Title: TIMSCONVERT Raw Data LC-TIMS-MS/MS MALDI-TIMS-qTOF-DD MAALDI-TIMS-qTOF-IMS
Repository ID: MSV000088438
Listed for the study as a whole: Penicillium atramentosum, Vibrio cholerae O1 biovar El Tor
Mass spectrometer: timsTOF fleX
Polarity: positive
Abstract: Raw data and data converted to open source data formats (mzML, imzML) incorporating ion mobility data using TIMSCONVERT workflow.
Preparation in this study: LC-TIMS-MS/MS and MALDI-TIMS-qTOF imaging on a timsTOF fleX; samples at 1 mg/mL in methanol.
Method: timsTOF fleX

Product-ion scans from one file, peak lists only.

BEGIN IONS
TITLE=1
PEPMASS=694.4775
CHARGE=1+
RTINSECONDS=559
694.4800 67
620.6564 62
539.1119 67
529.6034 55
442.9745 57
430.3145 60
419.2962 66
392.9377 86
379.0049 62
362.9082 64
351.9293 57
271.7006 67
191.1294 56
133.0852 100
113.0617 60
101.0979 97
101.0613 68
101.0597 88
END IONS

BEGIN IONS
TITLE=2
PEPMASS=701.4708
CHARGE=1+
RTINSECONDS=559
701.4771 46
701.4604 19
699.8207 100
409.9520 18
330.2447 27
314.7343 17
288.6941 18
286.6892 18
191.1316 20
161.1206 20
145.1264 29
133.0907 47
133.0870 52
103.0761 74
102.0694 29
101.1010 33
101.0963 41
101.0629 26
END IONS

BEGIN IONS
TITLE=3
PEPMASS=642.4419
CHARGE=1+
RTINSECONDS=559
424.2682 35
279.2093 30
271.7032 30
191.1316 30
189.1508 57
177.1147 47
177.1126 40
147.1034 45
145.1264 39
133.0888 76
133.0870 96
133.0852 37
129.0939 40
103.0761 100
102.0694 53
101.0994 70
101.0963 47
101.0613 36
END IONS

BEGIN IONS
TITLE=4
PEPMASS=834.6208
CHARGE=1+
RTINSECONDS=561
834.6286 27
834.6241 47
834.6195 100
834.6149 51
834.6104 17
482.0764 18
479.3150 20
350.2267 13
223.1560 11
133.0907 14
133.0888 51
133.0870 31
127.1532 13
117.0928 13
113.1357 16
113.0634 14
111.1176 17
99.1152 14
END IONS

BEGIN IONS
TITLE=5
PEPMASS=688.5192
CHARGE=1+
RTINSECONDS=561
688.5292 16
688.5251 100
688.5210 78
688.5127 13
671.5063 4
671.4940 4
671.4899 6
671.4858 10
265.1685 4
265.1659 4
169.1967 3
133.0907 12
133.0888 7
133.0870 4
133.0852 6
133.0834 4
113.1323 5
99.1183 9
END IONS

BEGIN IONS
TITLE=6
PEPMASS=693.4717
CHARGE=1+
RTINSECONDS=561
693.4767 100
693.4684 61
690.5335 5
655.0118 16
613.9739 21
365.2148 34
210.1183 33
END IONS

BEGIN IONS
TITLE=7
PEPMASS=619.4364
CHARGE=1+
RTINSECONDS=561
619.4445 50
619.4405 84
619.4366 100
617.4873 20
617.4284 7
587.3375 17
497.3439 14
467.2655 18
321.0228 8
228.0716 30
141.0547 34
END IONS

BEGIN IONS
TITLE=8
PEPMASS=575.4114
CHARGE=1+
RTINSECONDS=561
575.4191 100
575.4153 42
575.4115 59
575.4077 26
573.4458 6
573.4117 6
573.3966 7
557.1698 6
527.2894 10
521.1133 7
496.2696 9
422.1876 6
421.2238 6
385.1859 8
369.1605 6
202.0854 7
149.1363 8
129.0921 8
END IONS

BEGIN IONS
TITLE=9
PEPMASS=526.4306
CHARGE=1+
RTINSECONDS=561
526.4370 87
526.4333 100
510.4116 15
510.4044 13
509.4124 21
509.4089 37
509.4053 36
509.4017 52
509.3946 10
352.1783 8
327.2019 9
227.2419 9
177.1147 15
133.0888 17
133.0870 8
127.1478 9
113.1340 10
99.1167 9
END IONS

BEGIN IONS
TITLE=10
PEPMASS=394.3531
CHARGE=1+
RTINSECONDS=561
378.3345 21
378.3315 9
378.3284 10
377.3362 20
377.3332 48
377.3301 72
377.3270 100
377.3240 16
195.1306 13
195.1262 24
195.1240 29
195.1218 14
177.1168 10
177.1147 10
149.0186 11
133.0870 16
117.0928 10
101.0629 11
END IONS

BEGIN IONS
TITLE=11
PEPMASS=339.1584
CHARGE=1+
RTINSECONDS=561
339.1634 96
339.1605 50
321.2833 17
320.2474 19
300.0977 27
293.1549 16
283.1017 25
175.0785 14
171.1427 22
152.0821 26
145.0693 46
145.0674 59
145.0655 100
145.0103 12
117.0740 32
116.0605 20
113.0987 20
95.0884 21
END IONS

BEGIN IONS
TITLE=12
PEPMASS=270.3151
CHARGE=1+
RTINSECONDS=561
270.3166 100
187.2344 5
186.2238 3
184.2087 4
102.1269 6
100.1135 6
END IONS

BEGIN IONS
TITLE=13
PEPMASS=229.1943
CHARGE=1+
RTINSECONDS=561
200.1603 24
200.1558 100
159.1189 31
158.1079 24
142.0813 43
142.0794 22
141.0754 30
141.0716 21
131.0910 25
130.0761 21
129.0742 44
129.0724 79
129.0706 67
128.0654 67
128.0618 59
117.0740 26
117.0689 22
115.0566 23
END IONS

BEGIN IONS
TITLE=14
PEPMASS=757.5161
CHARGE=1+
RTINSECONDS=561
475.8409 28
427.2844 32
408.6891 31
327.9169 30
293.7125 39
288.6995 28
279.1855 31
189.1486 28
145.1245 46
145.1207 34
133.0907 50
133.0888 39
133.0870 100
129.0939 39
103.0793 32
103.0777 40
101.0963 81
101.0947 32
END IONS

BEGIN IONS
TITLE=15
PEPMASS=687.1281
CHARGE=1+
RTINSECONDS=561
687.1367 45
687.1326 67
687.1284 42
685.4849 77
685.4808 100
685.4766 97
685.1498 86
680.1415 39
203.1674 47
189.1508 37
147.1053 36
133.0888 35
133.0870 75
117.0928 50
103.0777 36
103.0761 41
101.0979 61
101.0963 46
END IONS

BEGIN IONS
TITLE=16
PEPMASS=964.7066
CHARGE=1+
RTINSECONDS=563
964.7162 77
964.7113 47
964.7064 41
234.1833 17
175.1392 30
175.1371 31
175.1350 59
175.1329 15
175.1287 15
145.1264 17
133.0888 25
117.0962 30
117.0945 41
117.0928 100
117.0911 56
117.0894 15
111.0743 20
99.0805 52
END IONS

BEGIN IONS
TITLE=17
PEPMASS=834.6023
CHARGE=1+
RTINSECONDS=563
834.6104 43
818.5906 11
640.2130 26
577.1489 51
177.1168 97
133.0925 63
133.0888 100
133.0852 31
113.0617 82
103.0761 36
END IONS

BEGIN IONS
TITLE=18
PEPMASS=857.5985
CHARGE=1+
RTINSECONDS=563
857.6069 50
857.6023 100
857.5977 78
203.1696 21
191.1272 26
177.1147 25
145.1264 53
145.1245 66
133.0888 30
133.0870 28
117.0928 42
115.0769 19
103.0777 20
103.0761 28
102.0966 21
101.1010 24
101.0994 66
101.0979 84
END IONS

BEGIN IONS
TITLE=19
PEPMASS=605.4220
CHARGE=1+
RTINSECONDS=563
605.4286 75
605.4247 100
605.4208 33
605.4169 44
525.3099 2
523.7537 5
499.3300 11
331.1384 4
219.1305 10
181.9913 12
125.1033 12
END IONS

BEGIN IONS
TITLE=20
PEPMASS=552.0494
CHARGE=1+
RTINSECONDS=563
402.9368 50
379.7867 56
350.2267 51
342.2436 64
301.9621 54
299.2114 51
271.7058 50
271.1903 52
261.1540 56
233.1784 60
230.1478 58
205.1453 100
147.1034 72
145.1245 50
103.0777 52
103.0761 52
103.0745 80
101.0994 65
END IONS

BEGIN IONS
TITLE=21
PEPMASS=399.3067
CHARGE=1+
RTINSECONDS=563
399.3098 100
399.3066 20
366.2696 4
299.1731 5
269.1928 6
190.1279 2
182.0765 6
163.1166 3
161.9923 5
121.0641 4
119.0883 6
END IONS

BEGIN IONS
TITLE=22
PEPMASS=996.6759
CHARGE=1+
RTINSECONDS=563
996.6893 26
996.6843 44
189.1508 28
145.1264 38
145.1245 28
145.1226 43
133.0888 84
133.0870 38
133.0852 29
131.1055 22
131.0747 21
131.0729 32
117.0569 20
103.0777 39
103.0761 22
101.0979 100
101.0963 66
101.0613 28
END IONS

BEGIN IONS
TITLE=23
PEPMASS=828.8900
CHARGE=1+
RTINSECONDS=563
828.8907 25
827.2400 32
827.2355 45
826.9083 82
191.1294 31
189.1508 27
145.1283 25
145.1245 38
145.1207 32
133.0925 54
133.0907 31
133.0888 100
133.0870 47
103.0777 91
101.0994 45
101.0979 54
101.0963 43
101.0613 31
END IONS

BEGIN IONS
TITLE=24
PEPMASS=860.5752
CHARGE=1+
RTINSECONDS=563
860.5852 49
858.6161 71
858.6115 46
858.6068 52
858.1161 52
858.1115 39
858.1022 78
203.1674 36
177.1168 40
146.1275 42
145.1264 56
145.1245 95
145.1226 56
133.0888 82
133.0870 57
103.0761 51
101.0979 92
101.0963 100
END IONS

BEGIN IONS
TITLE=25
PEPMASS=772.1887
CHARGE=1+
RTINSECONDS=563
488.6703 34
486.3117 32
474.2875 37
459.3098 35
372.2669 36
367.9227 31
359.7392 34
305.2359 30
257.1930 35
205.1136 30
204.1371 34
177.1147 51
145.1245 31
145.1226 34
133.0888 100
133.0870 34
129.0921 43
102.0678 29
END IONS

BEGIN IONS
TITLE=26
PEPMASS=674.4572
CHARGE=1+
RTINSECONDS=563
672.4731 38
349.8986 26
293.7152 32
264.1967 26
147.1034 28
145.1245 64
133.0888 60
133.0870 35
133.0852 57
109.0765 70
103.0793 29
103.0777 73
103.0761 60
101.0979 98
101.0963 100
101.0629 28
101.0613 47
101.0597 47
END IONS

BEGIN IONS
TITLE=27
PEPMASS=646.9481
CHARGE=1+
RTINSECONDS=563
450.0804 41
423.0517 45
371.9377 39
366.7627 40
347.2521 43
322.7352 61
300.8647 41
249.1721 51
177.1168 39
177.1126 51
145.1245 44
133.0888 78
133.0870 100
129.0921 42
103.0777 55
103.0761 49
101.0979 55
101.0963 88
END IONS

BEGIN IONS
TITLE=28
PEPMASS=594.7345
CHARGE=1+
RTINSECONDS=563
344.2344 33
334.2340 26
332.2263 25
203.1674 30
203.1651 33
191.1294 28
189.1552 51
177.1147 34
147.1034 47
147.1015 25
145.1226 34
133.0888 100
133.0870 84
131.1091 26
103.0777 37
103.0761 38
101.0979 95
101.0963 24
END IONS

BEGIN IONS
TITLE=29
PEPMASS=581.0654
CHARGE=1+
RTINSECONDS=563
577.3957 56
485.2946 60
471.3016 56
457.3104 58
367.9136 63
363.2635 88
355.8861 56
335.2286 70
286.1971 60
242.1628 63
203.1674 68
177.1168 71
145.1207 72
117.0928 72
103.0793 65
103.0777 56
103.0761 63
101.0979 100
END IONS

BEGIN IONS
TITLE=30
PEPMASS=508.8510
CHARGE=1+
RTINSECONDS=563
412.7853 47
361.2123 49
340.2265 45
332.2205 70
310.2034 48
303.1743 50
279.2014 58
248.1678 45
240.1725 58
240.1652 44
205.1453 55
186.1246 54
145.1245 73
133.0870 81
133.0852 57
105.0752 47
101.0994 46
101.0979 100
END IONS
